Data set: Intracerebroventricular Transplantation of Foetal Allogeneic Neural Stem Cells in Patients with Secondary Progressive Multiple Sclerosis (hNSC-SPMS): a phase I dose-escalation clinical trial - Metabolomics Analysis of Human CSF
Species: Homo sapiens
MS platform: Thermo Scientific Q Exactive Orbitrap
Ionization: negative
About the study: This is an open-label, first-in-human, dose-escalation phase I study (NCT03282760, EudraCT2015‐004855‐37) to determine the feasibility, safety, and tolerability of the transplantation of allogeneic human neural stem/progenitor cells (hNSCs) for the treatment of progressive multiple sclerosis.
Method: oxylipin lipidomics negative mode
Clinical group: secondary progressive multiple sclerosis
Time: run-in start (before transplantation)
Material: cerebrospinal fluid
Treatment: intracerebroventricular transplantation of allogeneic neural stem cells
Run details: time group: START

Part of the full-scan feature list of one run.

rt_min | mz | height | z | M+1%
2.30 | 183.102 | 3.6e4 | - | -
2.30 | 573.109 | 3.6e4 | - | -
2.30 | 209.094 | 2.7e4 | - | -
2.30 | 283.155 | 2.6e4 | - | -
2.30 | 216.966 | 2.2e4 | - | -
2.31 | 305.088 | 2.9e4 | - | -
2.32 | 259.083 | 5.5e4 | - | -
2.32 | 406.021 | 7.0e4 | - | -
2.32 | 361.023 | 6.9e4 | - | -
2.32 | 363.024 | 4.6e4 | - | -
2.32 | 576.116 | 4.2e4 | - | -
2.32 | 303.145 | 4.1e4 | - | -
2.32 | 487.183 | 3.5e4 | - | -
2.32 | 243.088 | 3.5e4 | - | -
2.32 | 432.009 | 3.0e4 | - | -
2.32 | 192.066 | 2.3e4 | - | -
2.32 | 277.093 | 2.2e4 | - | -
2.33 | 297.075 | 2.6e5 | 1 | 10
2.33 | 301.006 | 1.7e5 | - | -
2.33 | 364.022 | 9.8e4 | - | -
2.33 | 150.988 | 8.6e4 | - | -
2.33 | 405.192 | 6.7e4 | - | -
2.33 | 227.129 | 5.6e4 | - | -
2.33 | 506.037 | 5.3e4 | - | -
2.33 | 329.176 | 4.9e4 | - | -
2.33 | 351.130 | 4.8e4 | - | -
2.33 | 323.054 | 4.4e4 | - | -
2.33 | 341.064 | 4.3e4 | - | -
2.33 | 261.538 | 4.2e4 | - | -
2.33 | 329.073 | 4.1e4 | - | -
2.33 | 365.019 | 2.4e4 | - | -
2.33 | 395.992 | 2.4e4 | - | -
2.33 | 353.014 | 2.9e4 | - | -
2.33 | 302.005 | 2.8e4 | - | -
2.33 | 282.995 | 2.6e4 | - | -
2.33 | 385.963 | 2.6e4 | - | -
2.33 | 315.083 | 2.4e4 | - | -
2.33 | 200.880 | 2.0e4 | - | -
2.34 | 300.025 | 8.5e4 | - | -
2.34 | 301.023 | 6.3e4 | - | -
2.34 | 241.181 | 4.2e4 | - | -
2.34 | 122.893 | 2.2e4 | - | -
2.35 | 744.141 | 2.7e4 | - | -
2.37 | 183.004 | 9.8e4 | - | -
2.37 | 257.139 | 6.2e4 | - | -
2.37 | 226.997 | 3.5e4 | - | -
2.37 | 117.059 | 2.2e4 | - | -
2.37 | 263.009 | 2.0e4 | - | -
2.37 | 407.208 | 2.6e5 | 1 | 23
2.37 | 331.192 | 4.8e4 | - | -
2.37 | 397.178 | 2.8e4 | - | -
2.38 | 118.926 | 6.6e4 | - | -
2.38 | 245.139 | 3.8e4 | - | -
2.38 | 182.020 | 3.1e4 | - | -
2.39 | 207.931 | 3.8e4 | - | -
2.39 | 316.075 | 3.0e4 | - | -
2.39 | 195.980 | 2.1e4 | - | -
2.39 | 149.060 | 2.3e4 | - | -
2.39 | 305.115 | 2.0e4 | - | -
2.40 | 411.158 | 2.0e5 | 1 | 28
2.40 | 339.919 | 2.3e4 | - | -
2.41 | 369.174 | 2.5e4 | - | -
2.41 | 428.093 | 2.4e4 | - | -
2.41 | 465.213 | 2.1e4 | - | -
2.41 | 239.445 | 2.2e4 | - | -
2.41 | 184.097 | 2.1e4 | - | -
2.42 | 235.944 | 6.4e4 | - | -
2.42 | 745.139 | 2.0e4 | - | -
2.42 | 535.996 | 3.0e5 | 1 | 38
2.42 | 226.006 | 2.0e5 | - | -
2.42 | 223.375 | 1.8e5 | - | -
2.42 | 242.038 | 1.5e5 | - | -
2.42 | 227.004 | 1.3e5 | - | -
2.42 | 291.016 | 1.1e5 | - | -
2.42 | 343.962 | 1.1e5 | - | -
2.42 | 222.684 | 1.0e5 | - | -
2.42 | 357.007 | 9.5e4 | - | -
2.42 | 331.009 | 8.7e4 | - | -
2.42 | 375.933 | 8.2e4 | - | -
2.42 | 340.964 | 8.1e4 | - | -
2.42 | 277.016 | 8.0e4 | - | -
2.42 | 385.962 | 7.6e4 | - | -
2.42 | 365.904 | 7.1e4 | - | -
2.42 | 309.014 | 6.5e4 | - | -
2.42 | 287.045 | 6.2e4 | - | -
2.42 | 485.977 | 5.6e4 | - | -
2.42 | 367.901 | 5.1e4 | - | -
2.42 | 342.964 | 4.2e4 | - | -
2.42 | 383.982 | 3.6e4 | - | -
2.42 | 279.013 | 3.6e4 | - | -
2.42 | 283.086 | 3.4e4 | - | -
2.42 | 330.935 | 3.2e4 | - | -
2.42 | 377.929 | 3.2e4 | - | -
2.42 | 756.074 | 3.0e4 | - | -
2.42 | 331.071 | 3.0e4 | - | -
2.42 | 411.949 | 2.8e4 | - | -
2.42 | 271.228 | 2.7e4 | - | -
2.42 | 286.970 | 2.7e4 | - | -
2.42 | 333.933 | 2.7e4 | - | -
2.42 | 459.999 | 2.4e4 | - | -
2.42 | 355.029 | 2.1e4 | - | -
2.42 | 329.927 | 2.1e4 | - | -
2.42 | 142.995 | 2.0e4 | - | -
2.43 | 222.679 | 1.2e5 | - | -
2.43 | 301.023 | 8.7e4 | - | -
2.43 | 240.064 | 8.2e4 | - | -
2.43 | 159.893 | 7.1e4 | - | -
2.43 | 447.064 | 3.7e4 | 1 | 40
2.44 | 300.025 | 1.2e5 | - | -
2.44 | 413.200 | 4.8e4 | - | -
2.44 | 156.998 | 3.4e4 | - | -
2.44 | 353.014 | 2.9e4 | - | -
2.44 | 236.912 | 2.8e4 | - | -
2.44 | 289.166 | 2.0e4 | - | -
2.44 | 355.176 | 2.0e4 | - | -
2.44 | 235.926 | 6.4e4 | - | -
2.44 | 435.082 | 3.7e4 | 1 | 41
2.44 | 292.995 | 2.3e4 | - | -
2.45 | 185.118 | 1.1e5 | - | -
2.45 | 572.112 | 2.7e4 | - | -
2.45 | 270.079 | 1.7e5 | 1 | 15
2.45 | 327.974 | 3.3e4 | - | -
2.45 | 403.197 | 2.5e4 | - | -
2.47 | 201.113 | 1.5e5 | 1 | 12
2.47 | 223.094 | 2.5e4 | - | -
2.48 | 381.203 | 8.4e4 | - | -
2.48 | 282.995 | 2.7e4 | - | -
2.49 | 301.006 | 1.7e5 | - | -
2.49 | 152.034 | 7.5e4 | - | -
2.49 | 285.090 | 3.9e4 | - | -
2.49 | 302.005 | 3.7e4 | - | -
2.49 | 127.039 | 2.9e4 | - | -
2.49 | 303.003 | 2.6e4 | - | -
2.49 | 224.061 | 2.1e4 | - | -
2.50 | 375.025 | 2.3e4 | - | -
2.51 | 159.102 | 8.9e4 | - | -
2.51 | 296.148 | 5.3e4 | - | -
2.51 | 239.903 | 2.8e4 | - | -
2.51 | 253.955 | 3.8e4 | - | -
2.51 | 198.059 | 3.2e4 | - | -
2.52 | 187.133 | 6.2e4 | - | -
2.52 | 148.949 | 2.0e4 | - | -
2.53 | 300.025 | 9.8e4 | - | -
2.53 | 301.023 | 8.1e4 | - | -
2.53 | 367.014 | 2.9e4 | - | -
2.53 | 206.972 | 2.8e4 | - | -
2.53 | 127.039 | 2.8e4 | - | -
2.53 | 353.014 | 2.1e4 | - | -
2.56 | 118.926 | 6.2e4 | - | -
2.56 | 223.376 | 2.9e4 | - | -
2.56 | 239.445 | 2.0e4 | - | -
2.57 | 409.223 | 4.3e4 | - | -
2.58 | 237.044 | 3.5e4 | - | -
2.59 | 417.213 | 4.4e4 | - | -
2.59 | 239.949 | 2.1e4 | - | -
2.60 | 240.064 | 5.0e4 | - | -
2.60 | 287.150 | 2.5e4 | - | -
2.61 | 210.071 | 2.5e4 | - | -
2.61 | 225.095 | 2.5e4 | - | -
2.61 | 487.255 | 5.9e4 | 1 | 21
2.62 | 152.034 | 7.2e4 | - | -
2.62 | 127.039 | 2.4e4 | - | -
2.65 | 271.155 | 5.1e4 | - | -
2.65 | 435.146 | 3.2e4 | - | -
2.65 | 211.046 | 2.7e5 | - | -
2.65 | 242.038 | 2.6e5 | - | -
2.65 | 243.036 | 2.1e5 | - | -
2.65 | 168.998 | 1.3e5 | - | -
2.65 | 151.987 | 6.7e4 | - | -
2.65 | 288.043 | 4.5e4 | - | -
2.65 | 152.985 | 4.4e4 | - | -
2.65 | 277.016 | 4.3e4 | - | -
2.65 | 152.967 | 4.2e4 | - | -
2.65 | 343.962 | 4.0e4 | - | -
2.65 | 385.962 | 3.5e4 | - | -
2.65 | 289.041 | 3.2e4 | - | -
2.65 | 213.025 | 3.0e4 | - | -
2.65 | 340.964 | 2.9e4 | - | -
2.65 | 285.171 | 2.4e4 | - | -
2.66 | 411.239 | 3.4e4 | - | -
2.66 | 212.045 | 2.2e4 | - | -
2.66 | 309.014 | 2.2e4 | - | -
2.67 | 118.926 | 5.8e4 | - | -
2.67 | 297.147 | 2.4e4 | - | -
2.70 | 355.176 | 3.0e4 | - | -
2.71 | 118.926 | 6.5e4 | - | -
2.71 | 243.069 | 6.8e4 | - | -
2.73 | 339.181 | 2.5e4 | - | -
2.76 | 215.128 | 1.2e5 | 1 | 12
2.76 | 369.174 | 4.7e4 | - | -
2.76 | 237.111 | 2.2e4 | - | -
2.77 | 431.229 | 1.1e5 | 1 | 22
2.77 | 209.085 | 4.8e4 | - | -
2.77 | 245.083 | 4.2e4 | - | -
2.77 | 453.211 | 2.1e4 | - | -
2.78 | 161.893 | 4.5e4 | - | -
2.78 | 353.118 | 2.6e4 | - | -
2.79 | 303.989 | 9.5e4 | - | -
2.79 | 239.129 | 2.7e4 | - | -
2.79 | 223.375 | 2.0e4 | - | -
